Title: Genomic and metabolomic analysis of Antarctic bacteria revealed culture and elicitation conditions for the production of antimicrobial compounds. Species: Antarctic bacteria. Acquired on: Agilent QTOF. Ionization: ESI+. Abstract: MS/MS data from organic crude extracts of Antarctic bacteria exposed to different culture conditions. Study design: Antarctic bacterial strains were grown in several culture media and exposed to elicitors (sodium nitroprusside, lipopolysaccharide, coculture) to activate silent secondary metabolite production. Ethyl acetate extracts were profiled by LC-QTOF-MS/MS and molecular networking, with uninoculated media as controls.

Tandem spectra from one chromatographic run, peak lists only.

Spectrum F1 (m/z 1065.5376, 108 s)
70.0645 | 7; 116.0668 | 7; 183.1445 | 10; 187.1100 | 5; 240.1602 | 6; 273.1075 | 6; 329.1809 | 6; 335.1613 | 7; 337.2092 | 7; 512.2882 | 5;
545.2820 | 11; 609.3467 | 6; 667.3276 | 9; 701.3306 | 10; 790.5728 | 7; 939.4440 | 14; 1024.3441 | 6; 1026.3683 | 5; 1037.5459 | 7; 1047.5068 | 6;
1061.0942 | 5; 1065.5469 | 1000

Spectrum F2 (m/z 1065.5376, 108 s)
70.0623 | 82; 86.0903 | 58; 116.0841 | 51; 155.0792 | 83; 183.1476 | 109; 252.1334 | 43; 295.1408 | 42; 337.2224 | 239; 338.2180 | 54; 365.2211 | 159;
366.2242 | 145; 429.2098 | 511; 440.2529 | 48; 457.2028 | 227; 458.2014 | 52; 484.2437 | 43; 514.2200 | 45; 531.2466 | 43; 554.2648 | 113; 559.2462 | 42;
581.3386 | 62; 609.3332 | 273; 610.3334 | 177; 673.3238 | 79; 701.3260 | 294; 702.3342 | 69; 793.4149 | 70; 794.4477 | 42; 821.4097 | 156; 822.4103 | 94;
823.4191 | 57; 857.4084 | 43; 1037.5526 | 154; 1038.5409 | 173; 1039.5374 | 47; 1065.5427 | 1000

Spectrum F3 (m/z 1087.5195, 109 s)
339.0973 | 15; 545.2728 | 17; 747.2410 | 10; 879.4755 | 16; 1087.5349 | 1000

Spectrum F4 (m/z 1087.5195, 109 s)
267.1506 | 16; 556.4918 | 33; 599.2803 | 12; 687.3106 | 8; 696.3136 | 15; 762.3419 | 8; 806.3826 | 18; 966.5153 | 7; 1048.0612 | 28; 1081.2915 | 13;
1081.5885 | 14; 1083.3621 | 10; 1087.5293 | 1000

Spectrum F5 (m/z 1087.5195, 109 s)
260.2211 | 39; 335.2478 | 16; 343.1641 | 8; 411.1448 | 17; 496.2112 | 31; 534.0559 | 17; 576.2148 | 35; 605.2214 | 40; 617.7847 | 14; 674.3080 | 17;
681.3207 | 22; 815.3751 | 36; 963.4667 | 10; 1059.5354 | 10; 1061.5289 | 24; 1080.8822 | 6; 1081.3938 | 12; 1081.7236 | 9; 1083.1893 | 13; 1083.4099 | 8;
1084.5118 | 9; 1087.5298 | 1000

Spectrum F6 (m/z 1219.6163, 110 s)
1219.6494 | 1000

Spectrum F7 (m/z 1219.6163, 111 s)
370.1994 | 9; 388.4538 | 7; 862.4454 | 10; 1147.6326 | 6; 1203.6630 | 5; 1219.6223 | 1000

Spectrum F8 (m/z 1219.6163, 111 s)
586.3127 | 9; 745.4250 | 11; 780.0786 | 6; 997.5088 | 5; 1007.4525 | 5; 1041.4922 | 18; 1077.5292 | 6; 1191.6196 | 7; 1216.0959 | 6; 1219.6246 | 1000

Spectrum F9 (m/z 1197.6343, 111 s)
70.0659 | 21; 132.0990 | 21; 156.0851 | 26; 326.1794 | 36; 337.2234 | 22; 472.2881 | 9; 577.3104 | 5; 611.3417 | 7; 648.3316 | 13; 657.2682 | 9;
663.3978 | 10; 685.2803 | 10; 690.3299 | 7; 763.3558 | 17; 771.4404 | 8; 772.4223 | 8; 792.3148 | 9; 805.4516 | 22; 901.4561 | 19; 1016.5245 | 9;
1173.9598 | 10; 1181.4498 | 8; 1182.9121 | 12; 1190.1776 | 6; 1191.3231 | 5; 1197.6355 | 1000

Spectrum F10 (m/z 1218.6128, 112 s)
520.3421 | 9; 587.2908 | 12; 672.3334 | 8; 816.2825 | 8; 1191.6123 | 19; 1217.0050 | 7; 1218.6138 | 1000

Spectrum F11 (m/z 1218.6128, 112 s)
293.8158 | 16; 383.2167 | 12; 536.3368 | 22; 696.3289 | 10; 835.4077 | 18; 911.4468 | 22; 926.5024 | 10; 1001.8436 | 8; 1043.5040 | 38; 1072.5520 | 5;
1176.6769 | 20; 1213.9189 | 10; 1218.6162 | 1000

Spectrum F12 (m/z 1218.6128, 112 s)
373.2242 | 24; 537.1119 | 13; 603.2843 | 14; 682.2681 | 16; 693.3770 | 6; 710.3265 | 21; 711.2073 | 32; 716.0670 | 10; 738.3426 | 14; 768.4207 | 14;
787.3578 | 11; 865.4683 | 12; 874.4824 | 16; 926.5046 | 6; 1029.0865 | 10; 1102.5081 | 25; 1108.5699 | 11; 1204.4275 | 12; 1216.6769 | 6; 1218.6149 | 1000

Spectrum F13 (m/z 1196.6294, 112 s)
155.0802 | 33; 549.2542 | 15; 577.2848 | 33; 581.3361 | 27; 591.2566 | 74; 690.3641 | 29; 789.4805 | 28; 832.4509 | 37; 872.4887 | 32; 934.4879 | 35;
952.4888 | 7; 1076.1489 | 18; 1178.5636 | 22; 1196.6295 | 1000

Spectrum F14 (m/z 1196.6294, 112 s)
252.1477 | 15; 303.1314 | 17; 365.2172 | 25; 385.3655 | 45; 496.2361 | 56; 532.2728 | 62; 539.3238 | 68; 549.2866 | 17; 560.3222 | 53; 577.2825 | 20;
578.9562 | 21; 595.2704 | 42; 627.3257 | 66; 645.3602 | 89; 661.3152 | 47; 677.2101 | 122; 697.3889 | 11; 702.3652 | 36; 721.2576 | 71; 784.3917 | 20;
789.3247 | 35; 868.2259 | 143; 952.4889 | 43; 1016.5684 | 16; 1163.4753 | 55; 1178.5873 | 28; 1190.4644 | 48; 1196.6364 | 1000

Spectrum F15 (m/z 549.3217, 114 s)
70.0633 | 60; 160.1294 | 23; 215.1753 | 58; 217.1527 | 23; 222.1075 | 33; 229.1546 | 115; 260.1641 | 73; 288.1095 | 18; 295.1646 | 24; 318.1591 | 28;
333.1208 | 38; 337.2341 | 33; 339.2475 | 25; 341.1505 | 30; 384.2191 | 17; 390.2361 | 21; 393.2809 | 28; 402.1328 | 24; 414.1704 | 34; 418.2166 | 19;
422.1951 | 22; 433.2719 | 19; 436.2341 | 22; 437.2614 | 36; 438.2033 | 37; 438.2500 | 27; 439.2109 | 21; 445.2338 | 36; 461.8237 | 45; 521.2983 | 29;
523.1523 | 18; 532.1454 | 25; 533.1824 | 20; 533.2168 | 17; 549.3236 | 1000

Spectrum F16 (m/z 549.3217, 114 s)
56.0485 | 63; 59.0574 | 81; 140.1057 | 124; 156.0744 | 40; 166.0877 | 29; 210.1054 | 43; 229.1543 | 138; 230.1595 | 77; 245.1274 | 28; 253.1955 | 78;
263.0869 | 36; 269.1129 | 43; 287.2246 | 41; 292.1140 | 36; 306.1826 | 29; 320.1087 | 36; 321.1413 | 29; 326.1658 | 30; 336.1190 | 29; 340.1334 | 81;
348.1809 | 38; 377.1756 | 34; 390.2424 | 90; 394.1920 | 32; 395.1883 | 44; 407.0931 | 38; 434.2203 | 39; 435.0911 | 46; 436.2437 | 138; 437.2336 | 100;
439.3324 | 52; 466.2025 | 61; 488.2442 | 30; 533.2481 | 36; 542.7583 | 44; 549.3246 | 1000

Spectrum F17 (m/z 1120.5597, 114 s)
82.9125 | 6; 132.0985 | 13; 343.7436 | 6; 413.2677 | 24; 428.2124 | 21; 459.3698 | 8; 559.3159 | 7; 572.2863 | 14; 625.3373 | 6; 689.3420 | 27;
795.3626 | 14; 1002.5496 | 8; 1023.5698 | 8; 1102.4810 | 7; 1113.0029 | 6; 1120.5669 | 1000

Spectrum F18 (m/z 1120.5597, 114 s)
60.0794 | 20; 76.0398 | 20; 118.0836 | 26; 217.1383 | 17; 294.7912 | 14; 329.1168 | 12; 405.1974 | 36; 519.2544 | 21; 532.9359 | 10; 549.3235 | 33;
569.2691 | 17; 673.2143 | 26; 691.3331 | 17; 692.3121 | 13; 779.3737 | 14; 780.4057 | 20; 850.3158 | 18; 879.4252 | 11; 924.4406 | 11; 938.5194 | 10;
977.3005 | 18; 977.4666 | 17; 977.5178 | 24; 1004.4669 | 14; 1005.5085 | 12; 1023.5030 | 10; 1070.8424 | 11; 1114.6417 | 13; 1115.6196 | 14; 1120.5710 | 1000

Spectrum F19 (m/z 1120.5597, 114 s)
118.0825 | 21; 201.0892 | 15; 331.1849 | 29; 343.1855 | 16; 373.1707 | 25; 383.2171 | 23; 405.2047 | 15; 423.2328 | 18; 499.2477 | 16; 502.2687 | 13;
532.2424 | 36; 533.1982 | 25; 593.2622 | 15; 602.2912 | 25; 608.2765 | 19; 609.2128 | 15; 669.7096 | 19; 691.2781 | 17; 700.3858 | 15; 722.9515 | 13;
746.3823 | 21; 772.2957 | 28; 778.3220 | 13; 788.2240 | 24; 828.3866 | 18; 838.3989 | 14; 909.4821 | 17; 977.4835 | 17; 1005.5084 | 18; 1025.4774 | 14;
1076.5878 | 24; 1078.5684 | 15; 1091.5500 | 27; 1093.5609 | 16; 1102.5068 | 20; 1120.5680 | 1000

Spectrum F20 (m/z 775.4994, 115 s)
118.0829 | 56; 215.1442 | 27; 229.1504 | 66; 339.1342 | 50; 372.1289 | 17; 383.2376 | 30; 407.1629 | 28; 410.1620 | 37; 421.2864 | 27; 436.2831 | 38;
438.1432 | 55; 446.2251 | 21; 456.2339 | 18; 469.2874 | 45; 535.1450 | 60; 546.2924 | 32; 548.1404 | 41; 549.2542 | 18; 549.3010 | 27; 550.2745 | 47;
550.9109 | 31; 551.1765 | 28; 591.2427 | 18; 611.3101 | 21; 614.2300 | 32; 659.2968 | 52; 659.3323 | 37; 691.2571 | 19; 761.4083 | 20; 767.3632 | 22;
771.0846 | 17; 775.5057 | 1000

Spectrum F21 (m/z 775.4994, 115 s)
59.0488 | 33; 140.0612 | 47; 231.0919 | 26; 273.0537 | 50; 296.1417 | 29; 339.1393 | 29; 344.2568 | 25; 348.1965 | 30; 365.1606 | 44; 372.1646 | 30;
380.2105 | 64; 388.1556 | 59; 406.1721 | 25; 415.2572 | 39; 424.1870 | 56; 436.1990 | 33; 439.2953 | 32; 451.2100 | 32; 474.2978 | 28; 501.2195 | 29;
512.2598 | 33; 532.2684 | 33; 547.2576 | 29; 549.2983 | 53; 550.2930 | 38; 626.2363 | 48; 630.3774 | 53; 647.3933 | 29; 653.2947 | 31; 659.3073 | 27;
662.2963 | 60; 730.4717 | 27; 731.5102 | 33; 757.3674 | 31; 758.4348 | 43; 775.5018 | 1000

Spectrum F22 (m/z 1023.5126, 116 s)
119.0184 | 64; 330.1358 | 14; 376.1822 | 15; 533.2779 | 22; 543.2322 | 30; 619.2925 | 26; 649.3306 | 18; 699.2988 | 9; 738.2390 | 42; 798.4204 | 22;
802.4686 | 12; 813.3792 | 27; 910.4172 | 14; 934.9946 | 16; 1006.2325 | 36; 1009.5915 | 13; 1017.6231 | 11; 1017.9587 | 5; 1023.5132 | 1000

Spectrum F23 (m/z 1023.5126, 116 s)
195.0723 | 36; 308.1546 | 28; 383.2451 | 37; 432.2217 | 41; 439.1816 | 68; 447.0838 | 12; 472.1821 | 50; 488.2154 | 48; 494.2206 | 55; 499.2173 | 56;
511.2483 | 37; 523.3034 | 73; 526.8616 | 15; 576.3052 | 15; 604.2839 | 24; 614.3067 | 32; 646.3215 | 18; 650.3441 | 50; 672.2530 | 72; 698.4728 | 23;
767.3657 | 17; 838.8696 | 24; 892.4159 | 33; 893.4288 | 30; 894.4415 | 16; 909.4471 | 22; 910.4553 | 91; 912.4324 | 22; 912.6103 | 40; 968.5615 | 17;
1021.3154 | 38; 1023.5180 | 1000

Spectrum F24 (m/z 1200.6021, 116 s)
476.9398 | 5; 666.2706 | 5; 1200.6112 | 1000

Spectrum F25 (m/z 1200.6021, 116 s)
658.3062 | 7; 708.3657 | 5; 856.7138 | 7; 928.4745 | 5; 1200.6101 | 1000

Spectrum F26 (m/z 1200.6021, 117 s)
142.9231 | 7; 915.6111 | 5; 1200.6085 | 1000

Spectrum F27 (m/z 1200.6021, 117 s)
240.0991 | 7; 278.7966 | 6; 489.3084 | 12; 525.1915 | 5; 793.4051 | 6; 925.4708 | 5; 1173.6207 | 6; 1200.6090 | 1000

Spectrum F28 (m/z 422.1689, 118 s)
59.0457 | 66; 209.0566 | 45; 216.0691 | 51; 263.0749 | 98; 264.0707 | 30; 265.0956 | 33; 291.0735 | 109; 291.1577 | 48; 292.0786 | 44; 305.1719 | 38;
309.0909 | 41; 309.1694 | 13; 317.2471 | 62; 323.1907 | 49; 325.1475 | 60; 387.2416 | 49; 393.1599 | 25; 394.2434 | 27; 395.1740 | 26; 405.1696 | 76;
405.2876 | 9; 422.1681 | 1000

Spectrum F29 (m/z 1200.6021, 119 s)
381.7990 | 12; 649.6091 | 9; 854.3107 | 7; 1194.2717 | 6; 1200.6172 | 1000

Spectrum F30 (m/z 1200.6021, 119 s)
399.1172 | 6; 501.2585 | 7; 1200.6174 | 1000

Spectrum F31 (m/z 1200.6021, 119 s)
127.0676 | 6; 495.6897 | 6; 609.3387 | 6; 702.3247 | 6; 905.4674 | 8; 1018.5585 | 7; 1158.7715 | 7; 1191.5182 | 6; 1193.7910 | 6; 1200.6173 | 1000

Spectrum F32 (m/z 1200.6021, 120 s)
338.2235 | 8; 648.0212 | 6; 1090.0103 | 12; 1192.7858 | 10; 1200.6155 | 1000

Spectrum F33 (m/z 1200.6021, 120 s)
695.3396 | 11; 749.5743 | 7; 974.4932 | 9; 1164.0144 | 9; 1194.0157 | 5; 1200.6155 | 1000

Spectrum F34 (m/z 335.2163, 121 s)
67.0360 | 142; 69.0639 | 231; 85.0919 | 190; 95.0449 | 185; 97.0640 | 151; 133.0807 | 120; 135.0743 | 276; 148.1058 | 221; 149.0625 | 226; 149.1055 | 201;
149.1220 | 243; 153.0448 | 188; 154.1504 | 501; 175.0933 | 158; 176.0988 | 538; 177.1032 | 149; 178.1179 | 292; 186.0959 | 124; 194.1043 | 137; 200.1544 | 138;
203.0511 | 166; 204.0959 | 1000; 205.1133 | 174; 215.1522 | 142; 220.1285 | 135; 224.1221 | 154; 233.1141 | 253; 237.1118 | 134; 261.1130 | 205; 261.1908 | 385;
281.1795 | 131; 289.1832 | 402; 290.1833 | 160; 299.1954 | 148; 317.1069 | 150; 317.2010 | 144

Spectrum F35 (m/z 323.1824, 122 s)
57.0268 | 42; 70.0557 | 74; 81.0613 | 243; 83.0423 | 81; 86.0881 | 137; 87.0322 | 128; 88.1002 | 103; 101.0494 | 189; 107.0739 | 110; 116.0641 | 131;
135.1064 | 54; 145.0392 | 104; 147.0687 | 68; 148.1019 | 64; 149.0512 | 250; 161.0472 | 66; 161.0677 | 260; 163.0684 | 103; 163.1005 | 1000; 176.1029 | 170;
177.0988 | 227; 178.1085 | 98; 188.1302 | 60; 204.0881 | 141; 204.1177 | 124; 219.0902 | 104; 229.1101 | 57; 239.1089 | 84; 247.1035 | 92; 267.1150 | 351;
271.1999 | 84; 277.1866 | 182; 279.2138 | 114; 282.1112 | 57; 292.1237 | 64; 295.1666 | 255

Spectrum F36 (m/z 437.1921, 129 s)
87.0444 | 427; 125.0449 | 164; 127.0333 | 274; 295.1248 | 250; 437.1868 | 1000

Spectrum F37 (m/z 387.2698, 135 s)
112.1149 | 116; 185.0667 | 94; 194.1550 | 36; 205.0217 | 254; 210.1274 | 112; 232.0802 | 97; 273.1544 | 97; 276.1411 | 15; 348.2844 | 85; 387.2653 | 1000

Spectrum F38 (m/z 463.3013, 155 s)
67.0065 | 239; 68.0118 | 595; 87.0291 | 317; 95.0350 | 377; 98.0200 | 246; 111.0288 | 744; 112.0383 | 444; 127.0219 | 1000; 134.0555 | 115; 139.0548 | 261;
142.0412 | 359; 143.0480 | 304; 156.0587 | 372; 166.0321 | 130; 170.0710 | 299; 186.0693 | 90; 186.9001 | 123; 199.0774 | 402; 215.0797 | 218; 231.0728 | 53;
243.1116 | 157; 337.1493 | 374; 337.1748 | 181; 377.1996 | 47; 377.9635 | 17; 391.1931 | 223; 391.2281 | 140

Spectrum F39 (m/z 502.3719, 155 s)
57.0601 | 16; 71.0731 | 56; 77.0246 | 15; 85.0884 | 31; 89.0459 | 52; 91.0617 | 27; 121.0558 | 18; 131.0554 | 27; 133.0754 | 117; 134.0694 | 83;
147.0651 | 73; 165.0800 | 41; 165.9830 | 26; 177.0966 | 112; 178.1188 | 100; 192.0357 | 16; 209.1033 | 34; 217.1036 | 27; 247.1893 | 92; 291.2233 | 38;
292.2136 | 14; 328.8568 | 24; 335.2387 | 26; 359.1873 | 218; 360.1944 | 24; 360.2294 | 13; 397.2730 | 14; 485.3375 | 887; 485.7266 | 15; 485.8322 | 10;
486.3412 | 426; 487.2050 | 12; 487.3578 | 48; 487.5711 | 30; 502.3650 | 1000

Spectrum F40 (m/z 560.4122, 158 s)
77.0288 | 40; 89.0489 | 176; 99.1031 | 9; 121.0504 | 48; 133.0758 | 46; 152.0865 | 22; 165.0792 | 39; 177.0975 | 50; 178.1027 | 37; 221.1241 | 31;
242.2775 | 28; 254.1284 | 31; 275.2155 | 18; 277.2151 | 38; 305.2553 | 22; 313.1722 | 8; 349.2683 | 72; 350.2642 | 22; 359.1926 | 15; 379.1826 | 15;
403.2185 | 92; 404.2207 | 30; 405.2288 | 8; 456.3415 | 26; 517.6071 | 18; 541.8961 | 8; 543.3785 | 270; 543.9103 | 12; 544.3853 | 103; 545.0641 | 12;
545.2545 | 20; 555.8621 | 12; 556.3029 | 31; 560.4093 | 1000
